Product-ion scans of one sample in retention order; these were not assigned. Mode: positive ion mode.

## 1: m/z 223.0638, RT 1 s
59.298 14.6
63.645 14.3
92.154 17.3
93.148 17.6
95.104 16.4
148.888 20.4
223.063 100.0

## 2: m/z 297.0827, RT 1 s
73.938 11.1
91.058 23.5
105.997 9.8
109.843 11.6
210.175 12.0
225.043 17.2
256.263 13.1
267.000 16.1
281.051 21.7
283.030 100.0

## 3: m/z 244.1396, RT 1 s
101.009 7.5
119.019 100.0
124.024 2.9
137.030 57.8
142.035 61.6
160.045 25.3
161.041 3.8
161.066 75.1
179.052 4.7
179.076 65.8

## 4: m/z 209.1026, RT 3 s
53.905 4.1
95.125 5.5
135.081 41.8
149.023 15.1
149.045 10.3
155.110 6.3
167.055 100.0
209.100 8.5

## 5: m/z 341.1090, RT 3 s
72.802 16.5
86.271 13.7
88.355 14.5
105.357 14.1
129.690 15.3
141.780 15.6
141.966 15.1
189.700 15.8
287.388 16.2
299.062 100.0

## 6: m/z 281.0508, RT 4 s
54.156 82.9
59.210 95.0
65.142 87.8
147.281 100.0

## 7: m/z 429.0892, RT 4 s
50.019 43.4
68.899 39.8
91.058 58.7
359.027 100.0
408.693 48.4

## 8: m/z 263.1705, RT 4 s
104.993 19.5
119.019 75.3
137.030 56.2
161.040 17.8
161.066 100.0
179.052 17.7
179.076 75.1

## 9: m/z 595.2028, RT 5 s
59.061 100.0
81.684 66.0
158.061 68.1
436.429 72.9

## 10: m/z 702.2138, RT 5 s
96.108 82.7
96.776 77.5
103.561 74.7
109.724 79.6
125.587 94.6
129.485 80.5
208.324 83.2
359.029 100.0

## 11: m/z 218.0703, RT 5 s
53.610 43.0
68.975 45.3
91.189 51.6
98.976 65.7
114.721 46.1
134.997 100.0
142.302 51.7

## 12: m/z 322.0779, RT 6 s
56.698 21.7
68.004 27.3
79.691 27.7
100.501 35.4
116.563 30.3
143.590 26.7
159.711 32.0
213.515 30.4
299.061 100.0

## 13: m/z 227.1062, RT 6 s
81.097 14.3
88.124 13.8
94.999 14.3
106.020 13.5
121.017 76.1
138.159 16.8
139.027 46.9
144.032 100.0
162.043 64.7
163.064 51.3
167.055 35.8
181.074 26.2

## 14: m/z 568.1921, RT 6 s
50.775 86.1
61.053 76.1
73.743 87.8
74.070 76.1
79.819 87.9
82.323 79.6
88.815 89.5
107.487 86.7
139.289 100.0
197.669 92.2

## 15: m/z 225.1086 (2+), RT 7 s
101.009 5.9
119.019 68.6
124.025 4.3
137.030 44.9
142.035 100.0
160.045 54.1
161.066 39.3
165.051 4.2
179.076 35.6
202.094 2.4
227.041 7.8

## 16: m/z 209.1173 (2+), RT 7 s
50.846 3.8
65.609 4.7
69.138 3.9
69.714 4.2
79.822 4.2
86.453 5.0
92.161 6.4
97.991 4.5
135.081 25.9
149.024 9.8
167.055 100.0
169.035 9.5
169.771 4.9
173.279 4.2

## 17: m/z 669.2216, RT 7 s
58.011 70.4
59.061 100.0
78.112 75.8
153.846 75.3
186.102 87.8
232.775 85.4
255.286 77.5

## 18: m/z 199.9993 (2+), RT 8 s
98.976 62.0
112.091 5.7
114.983 11.0
116.986 79.1
132.994 5.5
134.997 100.0
135.050 8.2
153.007 35.5
153.967 13.9
158.012 7.7
158.973 4.8
169.873 5.0
176.983 43.0
204.070 5.0

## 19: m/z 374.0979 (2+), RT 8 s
50.531 66.0
51.990 69.7
56.491 71.1
74.035 100.0
82.719 68.1
91.059 75.3
101.292 78.7
110.401 78.7
157.657 83.3
193.422 81.2

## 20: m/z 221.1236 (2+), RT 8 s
85.825 48.5
93.411 57.6
119.019 85.9
140.329 63.7
143.937 57.6
147.077 54.5
161.066 100.0
179.075 85.7

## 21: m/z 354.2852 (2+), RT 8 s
54.483 26.1
65.155 30.6
91.351 30.9
103.076 100.0
111.442 28.6
120.162 28.7
162.836 28.2
248.013 34.5
271.624 30.5
275.420 33.0
339.153 35.0

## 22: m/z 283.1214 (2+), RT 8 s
51.648 6.3
53.348 8.4
54.463 7.7
62.520 7.8
72.562 9.4
84.401 9.3
89.060 9.6
112.365 9.0
223.064 71.3
225.043 100.0
281.084 9.9
296.604 10.4

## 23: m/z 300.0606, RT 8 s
52.070 47.4
158.978 57.1
188.957 61.6
225.100 55.4
300.061 100.0

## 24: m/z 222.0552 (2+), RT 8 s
68.426 9.4
72.998 9.4
75.631 9.5
83.342 10.6
98.976 75.1
116.986 100.0
134.997 86.2
140.002 12.0
150.676 10.6
153.007 25.4
158.013 49.0
176.023 25.7
180.762 12.2
188.411 11.4

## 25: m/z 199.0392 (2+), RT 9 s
71.075 29.7
79.688 26.2
86.101 28.3
95.013 28.5
98.976 50.0
110.325 28.5
116.491 28.0
116.972 85.6
116.986 61.3
131.996 30.8
134.997 63.0
157.650 28.9
173.008 26.8
175.985 100.0

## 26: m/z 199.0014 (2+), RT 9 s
57.831 11.8
65.451 12.6
90.175 14.5
90.778 13.1
95.478 12.5
97.275 13.2
98.976 30.5
116.972 45.9
116.986 28.5
131.995 14.2
134.997 31.5
139.335 12.0
144.591 13.8
175.986 100.0

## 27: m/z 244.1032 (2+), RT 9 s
53.248 2.3
101.009 9.1
119.019 100.0
129.225 2.6
137.030 61.6
142.035 66.3
160.046 32.6
161.041 3.5
161.066 84.7
179.039 4.0
179.053 3.8
179.076 86.7
184.083 7.9
206.087 2.9

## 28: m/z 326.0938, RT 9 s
61.913 31.4
64.956 32.0
93.913 30.4
261.031 100.0

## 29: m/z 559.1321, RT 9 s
54.446 62.4
55.323 58.9
66.785 74.4
72.049 66.2
90.083 65.8
481.634 83.8
540.277 100.0

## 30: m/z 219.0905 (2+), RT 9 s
62.188 22.9
72.744 20.6
80.720 21.6
90.057 20.2
98.976 74.0
116.986 74.8
127.009 22.3
128.545 25.5
134.997 100.0
153.007 28.6
153.968 44.4
174.711 21.0
176.983 49.6
211.987 23.2

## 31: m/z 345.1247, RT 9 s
55.625 61.8
78.689 81.0
204.519 94.4
261.029 100.0

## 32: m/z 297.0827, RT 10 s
80.949 48.0
82.946 19.0
91.058 19.9
96.922 19.4
107.130 17.1
132.987 53.9
162.998 18.5
181.008 55.9
225.043 19.8
281.052 22.3
283.031 100.0
287.319 18.1

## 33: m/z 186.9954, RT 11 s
104.993 100.0

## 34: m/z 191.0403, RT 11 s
62.983 2.8
173.030 15.2
191.040 100.0

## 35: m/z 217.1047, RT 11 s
62.983 0.5
80.949 0.6
98.920 1.6
135.003 3.3
176.066 2.5
217.105 100.0

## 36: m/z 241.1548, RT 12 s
62.983 63.2
80.948 15.1
82.946 13.6
98.919 32.6
100.917 8.1
211.124 4.9
225.043 9.8
241.154 100.0

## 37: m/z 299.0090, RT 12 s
62.983 6.1
104.993 3.0
135.003 100.0

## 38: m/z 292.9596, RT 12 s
128.954 100.0

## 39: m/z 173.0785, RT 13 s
90.977 1.5
104.993 2.1
109.102 2.4
155.117 1.9
173.079 100.0

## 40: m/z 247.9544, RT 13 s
76.025 3.2
77.095 3.4
78.960 3.0
82.946 100.0
104.993 37.7
105.996 22.5
120.016 4.5
207.111 6.2

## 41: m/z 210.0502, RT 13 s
146.019 9.2
192.075 5.4
195.096 5.6
210.050 100.0

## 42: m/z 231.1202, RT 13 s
62.983 5.6
67.043 4.1
80.949 31.8
104.993 9.8
145.037 4.7
195.997 5.5
231.120 100.0

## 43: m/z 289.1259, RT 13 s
62.983 84.3
82.946 26.8
104.992 18.2
124.938 13.2
149.019 79.2
202.871 13.5
238.950 14.6
289.126 100.0

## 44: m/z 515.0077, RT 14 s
80.948 2.9
104.993 86.2
128.954 25.0
186.995 100.0
268.998 42.7
292.960 2.1

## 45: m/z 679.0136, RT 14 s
80.948 7.4
82.946 4.0
87.975 2.8
104.993 56.2
116.896 3.2
128.954 39.8
186.995 84.3
244.954 6.6
253.221 3.3
268.998 100.0
269.026 7.6
285.699 3.8
292.960 15.1

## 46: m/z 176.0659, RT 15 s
54.906 4.4
62.983 6.9
86.993 13.6
134.019 75.4
135.003 50.1
158.030 8.3
176.066 100.0

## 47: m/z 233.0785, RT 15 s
62.982 26.7
70.991 12.5
82.945 14.4
130.897 11.2
156.985 17.5
174.997 19.8
192.044 18.8
222.926 10.4
233.079 100.0

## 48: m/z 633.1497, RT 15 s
80.949 55.3
82.054 9.3
82.946 36.2
89.963 9.4
96.922 16.3
104.993 90.3
128.954 100.0
186.995 76.3
222.906 11.7
244.954 76.4
246.951 55.8
268.999 61.3
292.961 17.3
633.149 43.4

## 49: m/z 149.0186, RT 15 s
52.992 4.3
62.983 100.0
105.034 25.9

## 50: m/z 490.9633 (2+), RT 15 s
80.949 90.2
82.946 14.2
104.993 100.0
128.954 30.0
138.906 12.1
140.903 6.0
162.951 6.5
186.995 70.7
196.865 10.3
198.862 13.4
244.954 37.0
254.823 3.9
256.821 13.2
268.998 21.4

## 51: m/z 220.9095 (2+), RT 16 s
80.949 100.0
104.993 8.5

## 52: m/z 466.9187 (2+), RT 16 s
80.949 95.6
104.993 100.0
128.954 20.4
162.951 14.3
186.995 42.8
211.441 2.3
220.909 5.7
244.256 2.2
244.954 67.0
268.999 8.1
323.264 2.2

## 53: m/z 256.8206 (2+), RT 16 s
80.949 100.0
82.946 34.1
138.906 6.3
140.903 5.4

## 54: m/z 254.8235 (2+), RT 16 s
80.949 100.0
138.906 8.0

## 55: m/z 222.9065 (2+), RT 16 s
80.949 100.0
82.946 97.0
104.993 21.5
140.903 3.2
164.920 7.0
225.043 13.9

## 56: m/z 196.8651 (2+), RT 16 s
80.949 100.0

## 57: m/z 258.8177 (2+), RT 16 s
80.949 99.5
82.946 100.0
138.906 2.8
140.904 12.6
142.900 2.9
154.969 11.3
198.863 2.2

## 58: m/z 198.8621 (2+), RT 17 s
80.949 100.0
82.946 50.3

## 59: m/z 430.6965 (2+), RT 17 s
80.949 100.0
82.946 16.8
135.003 3.1
138.907 11.1
140.904 4.4
196.865 15.2
198.862 13.8
254.823 6.3
256.820 8.4

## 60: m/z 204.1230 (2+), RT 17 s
60.082 15.7
80.949 16.2
85.029 100.0
104.993 2.1
144.102 4.0
145.050 19.1
204.123 56.5

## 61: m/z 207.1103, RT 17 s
58.894 2.4
62.983 3.9
80.948 2.4
84.891 2.6
85.061 2.3
91.015 2.4
207.111 100.0

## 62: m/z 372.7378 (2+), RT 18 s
80.949 100.0
82.946 22.1
91.058 8.9
138.907 15.6
140.903 10.4
196.865 13.6
198.862 11.9
256.821 4.0

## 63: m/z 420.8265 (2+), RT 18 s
80.949 100.0
82.946 34.9
104.993 41.2
128.954 8.8
138.907 2.4
140.904 3.3
162.951 4.2
186.995 5.7
196.865 2.2
198.862 6.1
220.909 16.8
222.906 16.8
244.953 8.8
246.952 4.1

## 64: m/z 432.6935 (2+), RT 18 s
80.949 30.4
82.946 12.7
104.993 100.0
128.954 10.7
138.906 3.8
140.903 3.8
186.995 58.7
196.865 3.2
198.862 6.4
256.821 2.9
268.999 5.3

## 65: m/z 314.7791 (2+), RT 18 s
80.949 100.0
82.946 27.3
135.003 2.8
138.907 6.9
140.903 5.3
150.976 2.8
156.985 2.4
174.996 2.9
196.865 3.7
198.862 6.2

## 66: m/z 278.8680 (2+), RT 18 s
80.949 100.0
104.993 9.5
138.906 3.8

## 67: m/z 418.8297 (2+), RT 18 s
62.983 2.7
80.949 100.0
104.993 34.7
128.954 11.7
135.003 3.2
138.907 6.4
162.951 5.6
186.996 4.4
191.040 3.2
196.865 8.6
220.909 28.3
244.954 10.5
247.065 2.1
251.534 2.2

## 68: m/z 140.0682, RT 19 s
74.097 45.0
114.089 8.8
140.068 100.0

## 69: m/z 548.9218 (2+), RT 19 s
80.949 80.9
92.155 2.5
104.993 100.0
128.954 58.6
162.951 9.0
176.624 2.4
186.995 64.4
191.041 2.6
219.352 2.6
220.910 4.6
244.954 92.1
268.914 5.9
268.998 22.1
292.959 3.6

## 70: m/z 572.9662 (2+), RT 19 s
80.949 42.3
104.993 99.9
128.954 53.3
162.951 7.1
186.995 100.0
196.881 2.2
244.954 60.9
268.915 2.0
268.998 57.0
292.959 5.2
341.900 2.0

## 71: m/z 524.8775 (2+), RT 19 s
63.504 3.0
80.949 99.7
104.993 100.0
108.593 3.3
128.954 60.3
162.951 7.7
186.995 40.6
220.910 22.4
244.954 79.6
268.997 7.7
271.782 4.1

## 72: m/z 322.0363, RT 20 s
104.993 3.3
158.030 100.0
240.034 4.8
299.063 2.4

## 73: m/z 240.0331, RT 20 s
80.948 6.7
82.945 2.9
158.030 100.0
208.131 5.7

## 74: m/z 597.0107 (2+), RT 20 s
104.993 72.6
128.954 35.8
186.995 100.0
268.998 63.7
292.960 6.1

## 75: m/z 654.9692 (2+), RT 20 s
80.949 26.9
104.993 79.3
128.954 55.9
162.951 6.1
186.995 100.0
197.975 2.2
244.954 73.5
268.916 6.2
268.969 4.7
268.998 89.7
292.959 18.9
323.112 2.8
418.780 2.4
635.520 2.2

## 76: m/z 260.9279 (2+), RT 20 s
62.983 17.5
80.948 3.7
82.945 2.2
96.922 100.0
120.967 4.3

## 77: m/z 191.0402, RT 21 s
62.983 3.2
142.030 0.6
149.024 0.5
167.055 1.7
173.030 15.1
191.040 100.0

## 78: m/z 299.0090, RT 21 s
62.983 2.1
104.993 3.8
135.003 100.0

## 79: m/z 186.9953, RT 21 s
104.993 100.0

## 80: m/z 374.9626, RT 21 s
128.954 100.0

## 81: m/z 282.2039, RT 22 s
53.240 5.5
59.197 7.1
86.135 6.0
104.706 6.9
138.639 6.7
181.547 8.2
200.042 8.8
250.178 100.0
253.565 7.6
282.204 26.2

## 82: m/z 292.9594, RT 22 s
128.954 100.0

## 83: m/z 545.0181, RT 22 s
104.993 18.1
120.030 9.7
128.953 79.2
135.003 100.0
186.996 13.3
208.037 10.0
299.008 23.0
429.931 12.3
499.415 10.6

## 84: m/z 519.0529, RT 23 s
92.879 14.7
128.954 80.3
144.927 15.4
191.040 100.0
191.077 31.3
295.025 22.3
299.063 17.9
507.362 16.0

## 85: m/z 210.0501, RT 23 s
61.936 8.8
146.019 10.0
168.055 16.3
188.812 10.6
210.050 100.0

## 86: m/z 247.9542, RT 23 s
82.946 100.0
104.993 96.4
105.996 39.9
202.809 10.4
225.043 17.3

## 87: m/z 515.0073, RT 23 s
104.993 81.2
128.954 28.0
186.995 100.0
268.998 40.8
292.959 2.4

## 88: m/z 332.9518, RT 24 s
128.954 100.0
144.927 2.8

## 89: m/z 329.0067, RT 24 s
62.982 3.0
78.956 6.3
82.946 6.0
98.984 2.3
104.993 100.0
128.954 29.5
164.920 3.0
186.995 6.0
247.004 10.6

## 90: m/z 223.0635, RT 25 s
58.896 2.4
73.048 2.4
80.949 30.1
82.946 23.8
91.058 4.2
104.993 8.7
135.024 2.6
191.104 3.4
207.033 11.6
223.064 100.0

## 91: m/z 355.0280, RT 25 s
62.983 12.6
73.048 13.7
91.058 75.2
128.954 41.8
191.040 91.3
191.077 100.0
285.009 39.9

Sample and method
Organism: Homo sapiens
Instrument: Thermo Scientific Q Exactive Orbitrap
Study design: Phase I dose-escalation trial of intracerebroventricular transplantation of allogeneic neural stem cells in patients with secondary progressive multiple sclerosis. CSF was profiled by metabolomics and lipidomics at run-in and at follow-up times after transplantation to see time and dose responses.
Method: lipidomics positive mode
Time: run-in start (before transplantation)
Treatment: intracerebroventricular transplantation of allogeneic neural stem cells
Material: cerebrospinal fluid
Clinical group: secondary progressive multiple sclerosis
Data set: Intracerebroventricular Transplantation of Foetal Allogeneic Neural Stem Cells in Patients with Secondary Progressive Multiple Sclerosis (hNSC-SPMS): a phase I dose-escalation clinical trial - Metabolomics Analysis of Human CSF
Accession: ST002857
